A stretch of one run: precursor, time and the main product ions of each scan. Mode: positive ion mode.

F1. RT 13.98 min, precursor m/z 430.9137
Product m/z	Relative
226.9509	100
158.9626	29
294.9334	17
362.9321	16
90.9734	15
429.3259	12
177.0103	10
206.8915	10
248.0453	10
258.0083	10
227.9486	9
296.9517	9
428.3293	8
162.9833	7
296.8628	7
258.8138	7
428.2644	7
184.8867	7
184.9768	7
267.0563	7
371.2477	7
382.9312	7

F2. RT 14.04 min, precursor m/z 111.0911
Product m/z	Relative
111.0896	100
88.0024	14
106.0093	12
96.9101	10
96.9794	8

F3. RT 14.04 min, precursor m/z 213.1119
Product m/z	Relative
213.1114	100
145.0767	14
167.0746	11
172.0981	9
173.1007	9
205.0893	8
129.0694	6
174.1011	6
195.0875	5

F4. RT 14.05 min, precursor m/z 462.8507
Product m/z	Relative
158.9628	100
226.9555	91
90.9753	79
394.0547	19
80.9469	18
184.8858	18
294.9401	15
203.0906	14
133.9927	11
223.0585	11
256.9616	11
164.9209	10
232.9823	10
334.9626	10
187.0688	9
179.9162	9
266.8492	9
396.9518	9
461.3032	9
234.8529	8
367.9151	8
405.9420	8

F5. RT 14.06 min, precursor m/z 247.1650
Product m/z	Relative
124.0858	100
247.1629	54
165.1243	12
125.0860	11
200.1213	11
205.1453	10
164.9051	9
190.0842	8
222.9905	8
163.9624	8
189.1144	8
191.0726	8
206.1282	8
82.9446	7

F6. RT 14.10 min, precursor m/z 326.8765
Product m/z	Relative
90.9762	100
158.9654	76
279.9004	31
261.9008	27
216.9182	18
190.9032	16
325.0478	11
243.8938	11
284.8073	10
165.9241	10
188.9069	10
201.0492	10
238.8748	10
159.9695	9
190.8745	9
232.9111	9
300.9141	9
202.0066	9
325.1270	9
310.3132	8
245.0593	8
191.9026	8

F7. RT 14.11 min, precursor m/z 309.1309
Product m/z	Relative
309.1306	100
90.9758	25
199.0987	19
82.9459	15
211.0384	13
175.9305	12
206.8975	11
240.9329	11
184.8855	10
245.0079	9
165.0596	9
243.9407	9
238.9519	8
238.1324	8
221.1386	7
266.9973	7
174.9391	7
267.0594	7
158.9623	6

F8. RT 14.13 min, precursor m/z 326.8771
Product m/z	Relative
158.9642	100
90.9753	69
261.8939	27
190.8978	12
279.9103	11
284.9148	11
243.8879	8
215.8574	8
268.0539	7
284.1577	7
134.9824	7
191.9020	6
122.0836	6
186.2202	6
285.0672	6
326.8755	6
158.9277	5
242.9011	5
210.8872	5
263.8836	5
140.9047	5
190.0208	5

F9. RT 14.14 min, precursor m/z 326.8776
Product m/z	Relative
158.9635	100
90.9758	30
261.8915	22
286.9034	15
243.8834	13
135.0001	11
279.9002	10
184.2045	10
174.0947	9
190.9084	9
281.8961	9
216.9241	9
262.8905	8
221.8677	8
270.9699	8
285.9135	8
286.9926	7
256.9988	7
284.9064	7
287.9082	7
258.8804	6
188.9914	6

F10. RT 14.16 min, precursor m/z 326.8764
Product m/z	Relative
90.9772	100
158.9623	71
261.8940	40
124.0864	18
284.9035	16
230.8907	14
134.9996	12
204.8671	11
216.9109	10
265.0259	10
80.9497	10
233.8932	9
235.1044	9
251.9177	9
279.9010	9
321.1570	9
238.8819	8
241.8606	8
191.0664	8
269.9566	8
324.9553	7
243.8879	6

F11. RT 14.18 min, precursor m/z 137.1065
Product m/z	Relative
137.1064	100
110.9768	6

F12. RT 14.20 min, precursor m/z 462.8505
Product m/z	Relative
226.9522	100
90.9753	49
158.9656	32
177.0175	16
294.9357	14
244.9645	14
135.0059	13
200.9549	13
82.9427	12
256.9583	12
296.8643	12
80.9468	11
301.9455	11
270.9798	10
394.8774	10
326.7943	9
361.7771	9
190.9012	8
261.0896	8
391.2198	8
346.7710	7
230.0077	6

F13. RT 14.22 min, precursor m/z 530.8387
Product m/z	Relative
226.9533	100
158.9632	30
90.9765	21
362.9271	19
529.3209	12
426.8270	11
135.0041	10
488.9905	10
226.9129	9
462.9221	9
309.2150	8
184.0241	7
206.8997	7
367.0718	7
483.0546	7
183.9592	6
216.9153	6
298.9710	6
336.8038	6
386.7121	6
463.1992	6
464.8048	6

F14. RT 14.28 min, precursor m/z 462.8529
Product m/z	Relative
226.9478	100
90.9770	58
135.0013	34
158.9662	29
326.8828	19
227.9591	14
208.8926	14
216.9210	14
227.2417	13
390.9722	12
461.1702	11
226.8525	10
130.9982	9
266.8487	9
98.8696	8
236.0757	8
342.9852	8
202.9908	8
252.8696	8
319.8845	8
333.0099	8
324.8861	7

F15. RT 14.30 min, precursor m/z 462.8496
Product m/z	Relative
158.9620	100
226.9517	74
90.9754	30
392.7958	20
252.8808	11
352.8032	11
325.9684	9
345.0311	9
236.9921	8
460.2248	8
132.9855	8
181.0602	8
182.1412	8
218.9229	8
348.9431	8
147.0142	8
267.0002	8
162.9898	7
293.9905	7
324.8868	7
336.8629	7
461.2246	7

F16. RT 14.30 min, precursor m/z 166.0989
Product m/z	Relative
166.0986	100
124.0866	45
82.9442	21
85.0623	12
125.1021	12
129.0438	11
108.0384	9
125.0576	9
148.0738	7

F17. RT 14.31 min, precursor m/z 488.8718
Product m/z	Relative
487.3288	100
158.9657	58
226.9451	58
216.9240	46
218.9200	34
352.8979	28
90.9756	27
487.2275	23
132.9846	16
362.9197	15
486.3388	14
227.9559	14
80.9452	12
159.0247	12
184.8863	12
278.9709	12
418.9913	12
245.0779	11
353.9189	11
379.0662	11
421.2042	11
173.0828	10

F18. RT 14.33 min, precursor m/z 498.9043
Product m/z	Relative
226.9502	100
362.9259	29
158.9664	12
227.9571	12
90.9769	11
132.9851	7
386.1025	7
497.3031	6
82.9447	6
495.5829	6
360.9861	6
456.8375	5
216.9265	5
359.9861	5
214.9547	5
340.9293	5
101.0585	5
270.0018	5
439.0637	5
308.8244	4

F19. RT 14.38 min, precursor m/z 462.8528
Product m/z	Relative
226.9518	100
90.9778	24
158.9636	17
135.0058	13
82.9436	10
256.9689	10
326.8168	9
282.9893	8
176.9712	8
257.1137	7
398.1726	7
147.0054	7
202.9834	6
80.9445	6
379.9846	6
461.3336	6
165.0538	5
296.8575	5
174.9544	5
340.9131	5
461.1591	5
461.2392	5

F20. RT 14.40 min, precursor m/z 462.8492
Product m/z	Relative
226.9511	100
90.9763	29
158.9643	21
326.8694	18
256.9030	15
135.0101	14
290.9541	14
80.9484	14
148.9330	12
208.8797	12
396.2296	12
158.9213	12
268.8491	11
274.9146	11
321.2024	11
216.9271	10
252.8696	10
326.9626	10
244.8412	10
91.9820	9
90.9637	9
243.9479	9

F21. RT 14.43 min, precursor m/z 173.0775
Product m/z	Relative
173.0781	100
85.0770	4
130.0598	3
145.0592	2

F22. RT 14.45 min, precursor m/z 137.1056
Product m/z	Relative
137.1076	100
121.0787	10
81.0390	8
132.9479	8
108.9050	5

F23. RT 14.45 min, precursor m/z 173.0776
Product m/z	Relative
173.0787	100
130.0603	20
117.0608	11
131.0801	5

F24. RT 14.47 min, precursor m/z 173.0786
Product m/z	Relative
173.0776	100
130.0593	23
134.0980	8
131.0801	5

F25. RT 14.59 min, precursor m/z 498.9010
Product m/z	Relative
226.9514	100
362.9243	33
158.9650	23
184.8873	19
90.9777	17
226.9253	15
430.9080	12
294.9361	11
456.8321	8
252.8739	7
216.9249	7
80.9490	6
231.0410	6
457.7670	6
382.8536	5
455.3409	5
342.7784	4
372.7344	4
496.5565	4

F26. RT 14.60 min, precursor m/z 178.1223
Product m/z	Relative
178.1236	100
91.0543	20
119.0478	17
137.1099	10
151.0987	10
93.0651	9
162.0921	9
139.0710	8
120.0818	8
120.0630	8
130.9622	7
136.0879	7

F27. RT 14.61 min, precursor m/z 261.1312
Product m/z	Relative
261.1297	100
218.1385	14
189.0898	13
90.9776	10
125.0374	10
227.0536	8
115.0539	7
182.1192	6
259.1129	6
156.9974	5
188.1258	5
144.9831	5
137.0582	4
231.8993	3

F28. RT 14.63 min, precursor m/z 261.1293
Product m/z	Relative
261.1316	100
144.9890	11
191.0009	10
179.1110	10
149.0573	9
175.1205	9
163.1077	9
245.1589	9
90.9794	8
133.0620	8
189.0944	7
174.1030	6
259.2784	6
176.1172	5
259.0933	5
214.1432	5

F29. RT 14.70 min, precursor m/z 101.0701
Product m/z	Relative
101.0707	100
98.0073	33
89.0033	12
97.0091	8
92.0039	5
84.9952	4
99.0047	3

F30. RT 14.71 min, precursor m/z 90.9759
Product m/z	Relative
88.0052	100
90.9766	72
79.0174	43
88.0249	38

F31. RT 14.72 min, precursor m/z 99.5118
Product m/z	Relative
97.0089	100
88.0045	19
98.0051	11
87.0023	7
96.0102	5
87.9878	5
78.9995	5

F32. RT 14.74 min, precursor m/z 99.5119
Product m/z	Relative
97.0085	100
88.0053	33
98.0066	14
96.0035	9
89.0002	5
87.0066	4

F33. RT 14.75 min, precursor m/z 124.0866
Product m/z	Relative
124.0885	100
115.9622	17
116.9726	10
102.9686	6
115.8963	4
113.9627	4
74.9381	3

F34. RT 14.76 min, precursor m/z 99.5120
Product m/z	Relative
97.0099	100
88.0043	24
98.0074	7
78.9997	7
96.9494	4

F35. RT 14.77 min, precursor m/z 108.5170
Product m/z	Relative
87.0038	100
98.0143	100
97.0092	62
96.0078	55
106.0095	21
89.0099	16
91.0075	12
105.9944	11
88.0044	11
100.0110	9
99.9465	8
97.9550	5
95.0112	5

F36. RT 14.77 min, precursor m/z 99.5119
Product m/z	Relative
97.0094	100
88.0041	34
87.0042	23
96.0097	17
98.0067	6
92.9473	5
74.9373	4

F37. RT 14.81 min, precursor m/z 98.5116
Product m/z	Relative
96.0087	100
87.0036	83
97.0106	18
77.9988	17
86.0062	13
88.0066	10

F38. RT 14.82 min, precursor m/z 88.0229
Product m/z	Relative
86.0051	100
77.9971	22
82.9964	13
77.0018	7

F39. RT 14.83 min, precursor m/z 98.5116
Product m/z	Relative
96.0088	100
87.0038	89
97.0087	26
77.9981	6
86.0043	4

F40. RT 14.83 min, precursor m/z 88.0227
Product m/z	Relative
86.0077	100
77.9990	31
74.9380	13
77.0004	12

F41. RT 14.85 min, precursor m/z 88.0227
Product m/z	Relative
86.0048	100
77.9989	26
74.9370	8

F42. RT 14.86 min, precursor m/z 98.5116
Product m/z	Relative
87.0035	100
96.0092	95
77.9979	9
86.0065	8
90.9467	5

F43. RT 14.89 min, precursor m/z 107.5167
Product m/z	Relative
93.0200	100
95.0096	93
77.0015	74
86.0068	71
104.0150	71
79.0243	46
97.9895	41
87.9807	38
93.0560	33
104.9999	33
98.0158	30
105.0152	26
97.9506	24

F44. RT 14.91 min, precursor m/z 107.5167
Product m/z	Relative
93.0209	100
86.0053	85
105.0282	39
95.0115	34
96.0050	29
97.9506	25
92.9153	24
99.9362	23
105.0122	23
87.0033	19
84.0091	18
98.0161	17
97.0526	10

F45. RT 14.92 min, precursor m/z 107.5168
Product m/z	Relative
86.0075	100
95.0133	74
93.0207	72
96.0096	55
87.0019	54
84.0138	30
79.0217	22
97.9937	20
98.0149	20
95.1299	18
76.9998	16

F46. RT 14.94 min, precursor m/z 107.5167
Product m/z	Relative
93.0196	100
86.0052	73
95.0096	70
84.0166	39
105.9970	38
85.9447	27
84.0033	24
87.0027	18
90.9471	14
99.9461	14

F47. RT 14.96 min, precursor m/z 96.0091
Product m/z	Relative
87.0043	100
96.0088	50
86.0067	28
90.9499	21
77.9994	11
87.1215	4

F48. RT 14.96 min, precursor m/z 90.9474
Product m/z	Relative
87.0035	100
90.9469	19
77.9984	5

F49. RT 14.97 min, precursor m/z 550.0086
Product m/z	Relative
526.9930	100
538.5000	93
527.4946	29
539.0037	19
133.9697	17
115.9583	14
525.9960	12
537.5038	9
539.5019	7
540.4957	6
526.5040	6
537.9959	5
540.5296	4

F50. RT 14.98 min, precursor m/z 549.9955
Product m/z	Relative
538.5038	100
526.9945	62
527.4926	24
133.9693	15
539.0002	13
115.9592	12
527.9903	11
539.5029	7
537.5008	6
155.9846	5
525.9843	5
464.8629	4
514.6658	4

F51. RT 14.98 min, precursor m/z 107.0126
Product m/z	Relative
87.0031	100
86.0063	41
99.9477	22
96.0085	15
105.0114	11
89.9639	11
85.9431	10
90.9501	10
98.9588	9
100.9369	9
98.9491	8
84.9951	8
80.0210	7
98.9814	7
79.0213	7

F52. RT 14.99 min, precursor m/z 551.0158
Product m/z	Relative
538.5020	100
526.9944	78
133.9699	35
527.4957	22
539.5006	21
539.0061	14
115.9596	12
527.9844	8
526.4891	7
525.9802	7
454.7165	5
438.7696	5
470.9286	4
536.9853	4
453.9308	4
528.5005	4

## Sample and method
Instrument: maXis
Run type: pooled QC
Dataset: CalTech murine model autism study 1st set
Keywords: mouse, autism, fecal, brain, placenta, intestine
